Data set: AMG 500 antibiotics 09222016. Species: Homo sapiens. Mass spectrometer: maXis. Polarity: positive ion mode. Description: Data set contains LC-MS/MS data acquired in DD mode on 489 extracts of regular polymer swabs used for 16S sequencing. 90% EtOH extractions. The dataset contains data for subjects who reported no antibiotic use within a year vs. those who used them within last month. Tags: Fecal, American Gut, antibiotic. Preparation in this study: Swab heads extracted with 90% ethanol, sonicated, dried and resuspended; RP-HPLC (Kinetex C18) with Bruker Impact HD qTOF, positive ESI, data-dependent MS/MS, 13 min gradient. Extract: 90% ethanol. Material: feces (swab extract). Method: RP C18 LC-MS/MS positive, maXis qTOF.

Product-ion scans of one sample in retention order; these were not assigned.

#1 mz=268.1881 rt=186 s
89.0601 ... 17 / 123.0427 ... 4 / 189.1651 ... 6 /
193.0721 ... 3 / 203.1322 ... 6 / 220.9085 ... 4 /
226.1693 ... 7 / 235.0987 ... 11 / 249.1553 ... 10 /
268.1855 ... 100

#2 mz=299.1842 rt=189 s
84.0813 ... 58 / 87.0455 ... 84 / 119.0874 ... 46 /
121.1113 ... 100 / 123.1146 ... 76 / 136.1154 ... 66 /
150.0266 ... 32 / 155.0521 ... 56 / 157.0052 ... 46 /
168.1467 ... 32 / 206.1184 ... 54 / 207.0934 ... 58 /
224.1034 ... 54 / 224.1293 ... 46 / 234.1885 ... 36 /
239.0707 ... 82 / 239.1589 ... 64 / 241.1742 ... 42 /
256.1929 ... 60 / 264.1606 ... 66 / 280.1922 ... 48 /
297.1273 ... 48

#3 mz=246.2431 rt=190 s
89.0855 ... 11 / 106.0888 ... 9 / 123.0460 ... 9 /
129.9697 ... 7 / 184.2059 ... 17 / 191.1053 ... 10 /
226.2224 ... 27 / 227.2151 ... 7 / 244.2332 ... 11 /
246.2462 ... 100

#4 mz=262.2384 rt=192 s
85.0859 ... 9 / 93.0700 ... 13 / 116.0721 ... 10 /
214.2113 ... 19 / 250.8752 ... 9 / 262.2359 ... 100

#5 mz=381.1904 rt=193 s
85.0658 ... 10 / 107.0866 ... 6 / 111.0820 ... 7 /
112.8611 ... 4 / 127.0758 ... 9 / 153.1248 ... 6 /
155.0552 ... 8 / 156.0783 ... 6 / 161.1348 ... 7 /
172.0160 ... 10 / 179.1364 ... 10 / 180.1063 ... 10 /
183.1451 ... 13 / 221.0213 ... 12 / 223.1641 ... 8 /
254.1228 ... 10 / 255.2164 ... 15 / 258.1613 ... 8 /
258.9931 ... 5 / 259.2002 ... 6 / 281.2160 ... 7 /
288.1530 ... 4 / 297.2586 ... 10 / 319.1758 ... 10 /
321.1741 ... 9 / 321.2027 ... 8 / 331.1347 ... 10 /
335.2397 ... 6 / 337.2032 ... 6 / 345.9449 ... 8 /
347.3168 ... 15 / 362.1765 ... 6 / 366.1754 ... 8 /
379.1637 ... 22 / 379.2550 ... 7 / 381.1868 ... 100

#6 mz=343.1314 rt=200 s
103.0751 ... 5 / 113.0046 ... 4 / 123.1152 ... 15 /
124.1079 ... 4 / 129.0707 ... 6 / 162.9769 ... 8 /
173.0940 ... 5 / 177.1607 ... 6 / 178.0223 ... 4 /
189.0670 ... 5 / 197.1325 ... 8 / 221.1538 ... 5 /
240.0909 ... 7 / 240.2298 ... 92 / 241.2368 ... 15 /
255.1321 ... 7 / 300.1712 ... 6 / 301.1587 ... 10 /
318.1885 ... 8 / 320.1752 ... 11 / 341.1903 ... 7 /
341.2714 ... 10 / 343.1329 ... 100

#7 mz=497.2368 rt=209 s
95.0864 ... 6 / 105.0705 ... 7 / 109.1038 ... 3 /
117.0694 ... 3 / 118.9205 ... 3 / 119.0874 ... 6 /
121.0998 ... 6 / 125.0931 ... 3 / 128.0723 ... 4 /
129.0728 ... 2 / 135.1196 ... 2 / 142.0033 ... 4 /
149.1008 ... 6 / 155.0121 ... 3 / 175.1492 ... 9 /
191.0022 ... 4 / 222.1624 ... 3 / 233.1867 ... 2 /
235.1698 ... 5 / 243.0450 ... 2 / 270.1454 ... 3 /
317.1780 ... 5 / 344.1512 ... 2 / 356.0569 ... 3 /
375.2217 ... 7 / 377.1873 ... 3 / 378.1952 ... 3 /
435.1405 ... 3 / 435.2389 ... 6 / 437.2144 ... 24 /
438.2187 ... 7 / 439.2141 ... 3 / 448.1496 ... 3 /
455.1540 ... 3 / 495.2601 ... 65 / 497.2376 ... 100

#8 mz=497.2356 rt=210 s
79.0552 ... 5 / 91.0535 ... 8 / 95.0870 ... 5 /
107.0866 ... 6 / 119.0840 ... 12 / 143.0895 ... 6 /
164.1248 ... 5 / 175.1479 ... 17 / 177.1639 ... 4 /
178.0887 ... 4 / 185.0252 ... 5 / 185.1366 ... 6 /
187.1530 ... 4 / 195.1589 ... 5 / 197.9972 ... 5 /
210.1257 ... 9 / 217.1152 ... 5 / 219.0377 ... 5 /
221.1310 ... 6 / 241.1148 ... 5 / 248.0916 ... 5 /
289.0927 ... 6 / 289.7926 ... 5 / 294.2217 ... 5 /
315.0184 ... 5 / 317.1699 ... 14 / 375.2140 ... 6 /
435.1181 ... 5 / 435.2400 ... 17 / 435.2919 ... 5 /
437.2157 ... 17 / 448.1392 ... 11 / 449.1496 ... 7 /
495.2074 ... 11 / 495.2613 ... 69 / 497.2348 ... 100

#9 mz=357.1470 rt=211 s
91.0531 ... 5 / 95.0880 ... 15 / 99.1179 ... 19 /
105.0698 ... 9 / 139.0780 ... 12 / 142.9399 ... 8 /
149.1000 ... 12 / 153.0992 ... 12 / 159.0134 ... 13 /
175.1541 ... 8 / 177.0182 ... 13 / 187.1493 ... 12 /
227.1864 ... 11 / 228.1409 ... 16 / 237.0699 ... 9 /
239.1447 ... 8 / 247.2461 ... 13 / 278.2589 ... 12 /
295.2076 ... 9 / 297.2030 ... 8 / 303.2320 ... 12 /
313.1405 ... 17 / 314.1950 ... 35 / 320.2728 ... 9 /
329.2094 ... 11 / 332.2043 ... 22 / 333.1924 ... 20 /
355.1775 ... 9 / 355.2187 ... 8 / 355.2696 ... 8 /
357.1488 ... 100

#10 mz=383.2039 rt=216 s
81.0723 ... 4 / 85.0636 ... 4 / 89.0577 ... 3 /
91.0555 ... 5 / 97.0648 ... 9 / 98.0695 ... 3 /
107.0836 ... 4 / 125.0976 ... 4 / 126.0969 ... 5 /
133.0598 ... 4 / 147.1182 ... 5 / 149.0939 ... 5 /
159.0798 ... 4 / 159.1158 ... 5 / 163.0775 ... 4 /
164.0706 ... 3 / 171.1146 ... 7 / 177.1324 ... 3 /
209.0993 ... 5 / 223.1062 ... 4 / 228.0947 ... 5 /
263.1709 ... 4 / 268.0709 ... 4 / 275.1950 ... 6 /
276.2195 ... 4 / 304.2315 ... 5 / 309.1899 ... 6 /
323.1815 ... 21 / 346.2760 ... 12 / 363.0406 ... 4 /
363.3059 ... 17 / 364.3097 ... 7 / 367.3302 ... 5 /
381.2283 ... 10 / 381.3111 ... 13 / 383.2052 ... 100

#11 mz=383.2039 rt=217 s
79.0547 ... 5 / 123.0794 ... 5 / 125.0955 ... 11 /
133.1029 ... 7 / 151.1096 ... 8 / 153.0445 ... 5 /
163.1424 ... 5 / 179.0212 ... 4 / 184.0828 ... 7 /
185.1199 ... 7 / 194.1091 ... 7 / 196.0834 ... 2 /
201.1637 ... 8 / 247.2050 ... 8 / 249.9783 ... 5 /
275.2025 ... 3 / 281.2348 ... 4 / 283.1274 ... 5 /
292.2417 ... 7 / 304.3059 ... 9 / 323.1756 ... 7 /
323.1949 ... 9 / 328.2463 ... 10 / 362.1133 ... 5 /
363.2977 ... 23 / 364.0710 ... 3 / 364.3063 ... 12 /
364.3495 ... 4 / 365.3171 ... 4 / 366.2846 ... 7 /
367.2872 ... 5 / 367.3285 ... 5 / 381.3126 ... 14 /
383.2001 ... 100

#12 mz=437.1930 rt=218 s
81.0683 ... 5 / 82.0716 ... 7 / 99.1160 ... 12 /
109.1084 ... 8 / 115.0514 ... 3 / 119.0999 ... 12 /
154.0808 ... 9 / 170.1118 ... 7 / 171.0815 ... 8 /
173.1610 ... 6 / 199.0283 ... 8 / 202.1418 ... 10 /
202.2142 ... 6 / 230.1017 ... 5 / 256.0295 ... 6 /
258.1346 ... 8 / 263.1422 ... 7 / 267.1725 ... 7 /
293.2182 ... 6 / 318.1995 ... 10 / 321.1422 ... 8 /
329.1536 ... 6 / 335.1812 ... 6 / 347.0706 ... 5 /
375.2146 ... 5 / 377.2007 ... 5 / 416.3046 ... 8 /
417.3347 ... 9 / 418.2737 ... 5 / 434.3304 ... 14 /
437.1974 ... 100

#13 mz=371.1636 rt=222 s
80.0622 ... 21 / 86.1065 ... 20 / 92.0579 ... 17 /
96.0872 ... 11 / 118.0514 ... 11 / 133.0968 ... 9 /
147.0620 ... 20 / 149.9420 ... 5 / 153.0961 ... 17 /
169.1006 ... 7 / 175.0942 ... 16 / 184.2009 ... 15 /
185.0241 ... 11 / 195.0448 ... 21 / 214.1561 ... 16 /
251.2509 ... 18 / 311.1312 ... 7 / 318.1777 ... 13 /
327.2023 ... 13 / 328.2096 ... 16 / 329.1967 ... 20 /
345.1775 ... 17 / 347.2015 ... 12 / 353.1089 ... 11 /
369.2136 ... 9 / 371.1638 ... 100

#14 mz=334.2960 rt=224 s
95.0842 ... 6 / 96.0885 ... 8 / 99.1144 ... 3 /
100.0789 ... 4 / 110.1048 ... 4 / 121.1037 ... 3 /
126.0901 ... 4 / 166.1091 ... 7 / 200.1484 ... 3 /
224.1254 ... 5 / 226.2147 ... 3 / 227.1986 ... 6 /
239.1946 ... 1 / 242.2466 ... 28 / 243.2444 ... 2 /
286.2775 ... 13 / 287.2791 ... 2 / 334.2920 ... 100

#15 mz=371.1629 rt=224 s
91.0524 ... 5 / 95.0839 ... 10 / 101.0566 ... 5 /
115.0767 ... 7 / 129.0511 ... 16 / 135.0814 ... 6 /
144.0652 ... 7 / 147.0868 ... 13 / 151.1058 ... 12 /
172.0125 ... 8 / 195.1404 ... 12 / 198.1295 ... 12 /
202.1019 ... 11 / 205.1969 ... 9 / 209.0650 ... 9 /
219.0030 ... 6 / 236.0388 ... 12 / 251.1928 ... 17 /
255.1523 ... 12 / 279.7086 ... 11 / 313.1051 ... 10 /
313.3017 ... 4 / 328.2085 ... 15 / 329.1935 ... 13 /
347.2086 ... 13 / 352.0199 ... 4 / 355.3902 ... 6 /
365.1361 ... 9 / 369.1765 ... 10 / 371.1598 ... 100

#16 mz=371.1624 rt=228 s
83.0879 ... 14 / 91.0558 ... 16 / 95.0843 ... 10 /
104.0603 ... 17 / 105.0684 ... 15 / 122.1045 ... 12 /
129.0527 ... 18 / 135.1156 ... 10 / 137.0955 ... 14 /
147.1132 ... 10 / 159.1149 ... 10 / 170.0939 ... 14 /
185.0254 ... 14 / 211.2064 ... 15 / 216.0890 ... 16 /
217.1501 ... 8 / 219.1352 ... 13 / 249.1847 ... 5 /
253.1198 ... 17 / 276.2242 ... 12 / 283.1767 ... 14 /
285.1512 ... 6 / 285.2542 ... 13 / 305.2093 ... 5 /
310.1814 ... 11 / 315.2693 ... 18 / 328.1922 ... 39 /
335.3047 ... 8 / 346.2270 ... 24 / 347.2162 ... 27 /
351.3470 ... 12 / 355.2562 ... 10 / 369.1349 ... 11 /
369.2242 ... 19 / 369.3493 ... 11 / 371.1611 ... 100

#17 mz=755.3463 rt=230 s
91.0548 ... 4 / 107.0855 ... 4 / 128.0612 ... 4 /
129.0682 ... 5 / 133.0997 ... 4 / 135.0821 ... 4 /
144.0876 ... 4 / 145.0968 ... 5 / 147.1144 ... 5 /
159.1159 ... 4 / 161.1325 ... 3 / 163.1119 ... 5 /
169.1026 ... 3 / 171.1198 ... 3 / 183.1183 ... 9 /
197.1311 ... 8 / 231.1405 ... 3 / 253.1951 ... 26 /
254.2016 ... 5 / 313.2150 ... 4 / 386.1867 ... 4 /
395.2155 ... 3 / 455.2388 ... 7 / 513.2806 ... 4 /
515.2626 ... 20 / 516.2568 ... 5 / 573.3016 ... 4 /
575.2817 ... 5 / 576.2855 ... 4 / 635.3003 ... 12 /
636.3265 ... 5 / 693.3394 ... 5 / 695.3452 ... 3 /
753.3691 ... 18 / 753.4991 ... 100 / 755.3492 ... 99

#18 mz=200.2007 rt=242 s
156.9822 ... 6 / 200.2018 ... 100

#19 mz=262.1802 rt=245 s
118.0730 ... 2 / 171.1088 ... 3 / 186.1340 ... 5 /
187.1170 ... 3 / 199.1037 ... 4 / 214.1136 ... 3 /
215.1308 ... 3 / 217.1490 ... 3 / 229.1480 ... 40 /
244.1362 ... 4 / 244.1690 ... 62 / 245.1723 ... 5 /
246.8650 ... 2 / 259.8492 ... 3 / 262.1785 ... 100

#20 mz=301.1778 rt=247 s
107.0854 ... 56 / 117.0764 ... 100 / 121.1036 ... 76 /
123.1184 ... 76 / 132.9600 ... 80 / 148.1173 ... 73 /
154.0016 ... 69 / 161.1265 ... 27 / 175.1434 ... 78 /
208.0594 ... 76 / 225.0758 ... 71 / 227.0559 ... 47 /
235.1658 ... 62 / 237.0889 ... 44 / 243.0860 ... 58 /
253.1131 ... 62 / 257.0997 ... 73 / 273.2242 ... 60 /
282.0126 ... 49 / 282.2527 ... 89 / 297.0940 ... 40

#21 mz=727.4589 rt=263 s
83.0510 ... 1 / 119.0854 ... 1 / 121.0661 ... 1 /
121.0977 ... 1 / 133.0873 ... 1 / 159.1164 ... 1 /
171.0621 ... 1 / 173.1312 ... 1 / 187.1462 ... 1 /
199.0946 ... 2 / 200.1006 ... 1 / 227.1172 ... 1 /
271.1508 ... 1 / 287.1471 ... 1 / 303.1432 ... 1 /
331.1716 ... 1 / 347.1687 ... 1 / 365.2443 ... 1 /
375.1976 ... 1 / 425.2725 ... 3 / 463.2503 ... 1 /
485.2859 ... 3 / 486.2931 ... 1 / 545.3143 ... 1 /
605.3302 ... 3 / 606.3380 ... 1 / 641.3521 ... 3 /
655.3677 ... 1 / 665.3500 ... 2 / 666.3428 ... 1 /
723.5236 ... 1 / 724.3871 ... 2 / 724.5077 ... 2 /
725.2923 ... 1 / 725.3705 ... 21 / 727.4592 ... 100

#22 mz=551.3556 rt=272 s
133.0831 ... 1 / 133.1029 ... 1 / 142.0594 ... 1 /
156.0768 ... 1 / 175.1531 ... 1 / 186.0849 ... 1 /
231.2161 ... 1 / 373.2368 ... 1 / 433.2486 ... 1 /
465.2481 ... 2 / 493.2787 ... 2 / 549.3154 ... 1 /
551.3560 ... 100

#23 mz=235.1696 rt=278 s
119.0819 ... 7 / 148.1139 ... 9 / 162.1105 ... 6 /
167.1470 ... 4 / 179.1052 ... 14 / 235.1675 ... 100

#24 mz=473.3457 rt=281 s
87.0455 ... 1 / 89.0608 ... 1 / 97.1023 ... 1 /
103.0410 ... 1 / 133.0885 ... 1 / 163.1475 ... 1 /
166.0936 ... 1 / 177.1110 ... 1 / 231.2120 ... 1 /
251.0437 ... 1 / 333.1873 ... 1 / 363.1714 ... 2 /
419.2365 ... 1 / 437.3489 ... 1 / 473.3455 ... 100

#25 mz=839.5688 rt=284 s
81.0695 ... 2 / 87.0437 ... 2 / 119.0842 ... 2 /
133.1044 ... 3 / 135.0859 ... 1 / 135.1143 ... 1 /
145.1005 ... 2 / 159.1136 ... 2 / 227.1773 ... 1 /
291.2377 ... 2 / 396.3120 ... 1 / 397.3194 ... 2 /
467.2560 ... 2 / 477.3015 ... 1 / 479.2690 ... 1 /
479.3096 ... 3 / 507.2878 ... 1 / 539.3357 ... 3 /
540.3378 ... 2 / 579.3056 ... 1 / 599.3616 ... 6 /
659.3765 ... 8 / 660.3957 ... 2 / 717.4217 ... 2 /
719.4028 ... 11 / 720.3932 ... 2 / 779.4225 ... 4 /
780.4353 ... 4 / 818.6184 ... 2 / 819.5979 ... 1 /
835.4791 ... 2 / 835.6158 ... 4 / 836.5740 ... 2 /
836.6372 ... 2 / 837.4545 ... 8 / 839.5717 ... 100

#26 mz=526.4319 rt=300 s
85.1021 ... 22 / 86.0979 ... 14 / 89.0608 ... 53 /
99.1179 ... 6 / 104.1048 ... 12 / 107.0750 ... 6 /
117.0964 ... 6 / 124.9993 ... 16 / 133.0861 ... 100 /
134.0879 ... 10 / 147.0776 ... 10 / 177.1121 ... 49 /
183.2068 ... 13 / 184.0727 ... 47 / 221.1403 ... 12 /
223.0558 ... 6 / 227.2368 ... 8 / 265.1629 ... 10 /
271.2622 ... 34 / 272.2692 ... 6 / 283.1794 ... 8 /
309.1895 ... 8 / 315.2887 ... 23 / 327.2018 ... 20 /
388.9469 ... 7 / 409.2269 ... 12 / 465.3415 ... 6 /
465.3808 ... 6 / 506.3396 ... 7 / 509.4042 ... 70 /
509.5118 ... 6 / 510.4054 ... 19 / 523.3342 ... 17 /
523.4811 ... 7 / 524.3173 ... 15 / 524.3743 ... 41

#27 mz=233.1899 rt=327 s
93.0539 ... 7 / 119.0848 ... 6 / 121.0659 ... 8 /
144.0941 ... 6 / 158.0747 ... 5 / 159.0836 ... 8 /
161.0977 ... 6 / 199.1487 ... 5 / 203.1471 ... 6 /
217.1604 ... 19 / 218.1586 ... 5 / 233.1888 ... 100

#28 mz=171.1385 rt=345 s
101.0599 ... 12 / 171.1382 ... 100

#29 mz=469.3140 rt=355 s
81.0693 ... 1 / 85.1014 ... 2 / 86.1015 ... 1 /
109.1040 ... 2 / 123.1133 ... 1 / 133.0879 ... 5 /
139.0328 ... 2 / 144.0786 ... 2 / 149.1295 ... 2 /
161.0617 ... 2 / 176.1532 ... 1 / 177.1093 ... 2 /
177.1642 ... 2 / 187.0604 ... 4 / 195.1328 ... 1 /
213.0923 ... 2 / 233.2259 ... 1 / 241.2514 ... 2 /
283.2521 ... 1 / 284.2362 ... 1 / 285.2728 ... 2 /
288.1620 ... 2 / 291.1973 ... 2 / 302.9722 ... 2 /
309.1978 ... 2 / 407.2732 ... 1 / 420.7169 ... 3 /
453.3433 ... 1 / 466.2972 ... 2 / 466.3364 ... 1 /
466.4581 ... 1 / 467.2683 ... 4 / 467.3467 ... 2 /
467.3816 ... 3 / 467.4165 ... 2 / 469.3123 ... 100

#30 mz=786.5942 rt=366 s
89.0600 ... 8 / 133.0870 ... 6 / 177.1111 ... 6 /
311.2937 ... 100 / 312.2981 ... 18 / 313.3027 ... 2 /
443.3742 ... 2 / 507.2754 ... 3 / 769.5655 ... 9 /
770.5694 ... 4 / 786.5933 ... 31

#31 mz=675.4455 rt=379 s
79.0561 ... 3 / 105.0697 ... 7 / 108.0882 ... 2 /
114.9894 ... 3 / 117.0939 ... 3 / 121.1003 ... 4 /
127.1118 ... 2 / 149.1345 ... 4 / 161.1307 ... 3 /
175.1339 ... 3 / 189.0922 ... 4 / 215.1798 ... 3 /
223.1785 ... 2 / 252.2680 ... 3 / 255.2399 ... 2 /
256.1990 ... 2 / 265.1964 ... 2 / 311.2925 ... 5 /
346.2259 ... 2 / 378.8106 ... 3 / 380.2886 ... 3 /
413.9521 ... 3 / 452.7898 ... 2 / 475.9374 ... 2 /
496.4771 ... 4 / 508.5126 ... 3 / 518.5295 ... 3 /
536.5397 ... 6 / 537.5480 ... 2 / 557.3636 ... 3 /
591.1082 ... 3 / 615.4312 ... 3 / 629.4135 ... 3 /
673.3599 ... 3 / 673.4505 ... 83 / 675.4436 ... 100

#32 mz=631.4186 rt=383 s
79.0502 ... 2 / 81.0734 ... 4 / 84.0407 ... 3 /
97.1032 ... 3 / 101.0248 ... 3 / 126.0950 ... 3 /
132.0751 ... 4 / 139.0753 ... 3 / 147.0834 ... 2 /
154.0903 ... 6 / 159.1160 ... 6 / 182.0834 ... 3 /
187.1497 ... 4 / 200.0904 ... 3 / 210.0783 ... 4 /
219.1198 ... 3 / 233.1279 ... 3 / 233.1542 ... 7 /
241.1312 ... 3 / 244.1378 ... 3 / 258.1596 ... 3 /
270.1015 ... 2 / 284.1516 ... 4 / 300.7480 ... 3 /
326.1646 ... 2 / 346.1798 ... 4 / 460.2827 ... 4 /
515.3715 ... 3 / 537.3321 ... 4 / 568.2587 ... 3 /
568.4247 ... 9 / 569.4348 ... 4 / 572.4280 ... 3 /
574.4053 ... 3 / 629.4214 ... 62 / 631.4163 ... 100

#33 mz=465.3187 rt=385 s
95.0819 ... 7 / 97.0884 ... 7 / 107.0859 ... 7 /
108.0544 ... 4 / 114.0547 ... 5 / 131.0854 ... 7 /
137.0558 ... 4 / 149.0954 ... 6 / 167.0689 ... 4 /
173.0931 ... 9 / 177.0863 ... 9 / 187.1120 ... 5 /
191.1080 ... 5 / 200.1434 ... 5 / 201.1595 ... 4 /
203.1100 ... 5 / 222.9213 ... 7 / 243.2124 ... 4 /
247.1647 ... 6 / 250.1450 ... 11 / 251.1474 ... 5 /
264.1614 ... 5 / 265.0301 ... 5 / 274.1129 ... 5 /
278.1436 ... 8 / 289.2338 ... 5 / 296.1498 ... 4 /
300.9728 ... 5 / 307.2950 ... 6 / 347.2515 ... 5 /
405.2965 ... 15 / 427.3499 ... 12 / 445.3522 ... 7 /
463.3010 ... 5 / 463.3382 ... 8 / 465.3208 ... 100

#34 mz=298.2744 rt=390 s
81.0707 ... 9 / 83.0871 ... 15 / 85.1002 ... 7 /
87.0789 ... 2 / 95.0855 ... 4 / 96.0929 ... 4 /
97.1004 ... 8 / 103.0746 ... 12 / 109.1009 ... 7 /
111.1150 ... 3 / 121.0850 ... 5 / 123.1248 ... 2 /
135.1154 ... 2 / 145.1288 ... 3 / 151.1502 ... 5 /
173.1509 ... 5 / 191.1627 ... 2 / 221.2292 ... 4 /
239.2374 ... 9 / 240.2369 ... 5 / 257.2476 ... 100 /
258.2495 ... 19 / 258.9021 ... 2 / 259.2495 ... 2 /
275.2556 ... 39 / 276.2647 ... 3 / 277.2559 ... 4

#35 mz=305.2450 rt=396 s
131.0847 ... 4 / 174.1067 ... 5 / 187.1437 ... 7 /
252.9516 ... 3 / 261.9362 ... 3 / 264.1216 ... 5 /
265.2448 ... 4 / 285.2120 ... 3 / 302.9866 ... 3 /
303.1346 ... 3 / 305.2424 ... 100

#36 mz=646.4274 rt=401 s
119.0841 ... 4 / 133.0662 ... 4 / 133.0839 ... 3 /
135.9500 ... 3 / 165.0646 ... 2 / 174.1247 ... 3 /
189.1255 ... 4 / 198.1176 ... 3 / 216.1381 ... 11 /
228.0539 ... 2 / 234.1483 ... 4 / 244.1315 ... 5 /
247.0914 ... 3 / 280.1580 ... 7 / 302.1408 ... 5 /
305.1750 ... 6 / 309.2781 ... 4 / 361.2033 ... 2 /
362.1559 ... 2 / 367.1996 ... 4 / 399.1826 ... 3 /
409.3578 ... 2 / 414.2578 ... 6 / 433.2748 ... 3 /
473.2725 ... 2 / 474.2798 ... 10 / 526.3932 ... 4 /
527.4033 ... 2 / 534.3080 ... 3 / 586.4119 ... 9 /
587.4266 ... 4 / 628.5939 ... 2 / 630.4205 ... 5 /
643.5250 ... 2 / 644.4117 ... 7 / 646.4307 ... 100

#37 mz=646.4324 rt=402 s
123.1164 ... 4 / 137.1385 ... 5 / 149.0956 ... 6 /
149.1306 ... 7 / 151.0791 ... 3 / 163.1468 ... 6 /
175.1330 ... 4 / 206.1302 ... 4 / 207.1420 ... 4 /
207.2180 ... 6 / 216.1360 ... 8 / 218.1509 ... 5 /
234.1512 ... 7 / 235.1301 ... 7 / 253.1384 ... 5 /
269.0853 ... 7 / 280.1546 ... 5 / 300.2128 ... 4 /
343.3320 ... 4 / 361.2201 ... 4 / 362.1508 ... 4 /
367.1901 ... 11 / 403.3517 ... 5 / 414.2649 ... 4 /
463.3856 ... 4 / 474.2848 ... 9 / 526.3907 ... 9 /
527.3993 ... 4 / 534.2996 ... 7 / 586.3710 ... 4 /
586.4247 ... 5 / 586.4920 ... 5 / 587.4146 ... 7 /
643.4587 ... 5 / 644.4182 ... 17 / 646.4290 ... 100

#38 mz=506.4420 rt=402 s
85.0283 ... 5 / 100.1215 ... 6 / 109.1021 ... 6 /
121.1005 ... 16 / 161.0951 ... 5 / 165.0775 ... 5 /
165.1645 ... 5 / 195.1284 ... 13 / 199.1411 ... 8 /
209.1905 ... 6 / 241.0680 ... 7 / 245.2272 ... 6 /
258.2294 ... 8 / 259.1495 ... 7 / 263.2418 ... 7 /
280.1941 ... 11 / 283.2639 ... 8 / 285.1013 ... 7 /
306.3261 ... 8 / 311.1517 ... 5 / 311.2961 ... 100 /
312.3099 ... 13 / 314.9196 ... 5 / 323.2932 ... 6 /
358.2893 ... 5 / 367.0138 ... 5 / 385.3659 ... 5 /
403.3682 ... 6 / 415.3498 ... 5 / 421.2006 ... 5 /
479.0951 ... 6 / 486.4625 ... 5 / 503.3384 ... 8 /
503.4382 ... 6 / 504.3138 ... 5 / 506.4431 ... 10

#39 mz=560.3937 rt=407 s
83.0900 ... 2 / 95.0504 ... 2 / 107.0478 ... 3 /
115.0763 ... 2 / 118.0881 ... 2 / 119.0864 ... 3 /
123.1221 ... 2 / 135.0788 ... 3 / 145.1010 ... 3 /
162.1255 ... 3 / 163.1110 ... 5 / 163.1368 ... 2 /
173.0952 ... 3 / 174.0673 ... 2 / 190.1223 ... 6 /
197.0861 ... 2 / 205.1829 ... 3 / 208.1282 ... 4 /
254.1375 ... 9 / 258.1465 ... 2 / 276.1228 ... 4 /
305.1804 ... 3 / 317.3153 ... 5 / 325.3293 ... 3 /
335.2021 ... 3 / 378.3459 ... 4 / 388.2133 ... 2 /
388.2463 ... 4 / 408.2743 ... 2 / 448.2539 ... 4 /
500.3773 ... 7 / 542.7012 ... 2 / 557.4494 ... 4 /
558.3738 ... 7 / 558.4120 ... 2 / 560.3911 ... 100

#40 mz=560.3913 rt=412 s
83.0848 ... 3 / 95.0876 ... 3 / 109.0994 ... 3 /
133.0857 ... 2 / 303.1536 ... 2 / 335.1909 ... 3 /
388.2483 ... 4 / 448.2630 ... 4 / 557.4388 ... 100 /
558.3796 ... 11 / 558.4399 ... 37 / 560.3925 ... 64
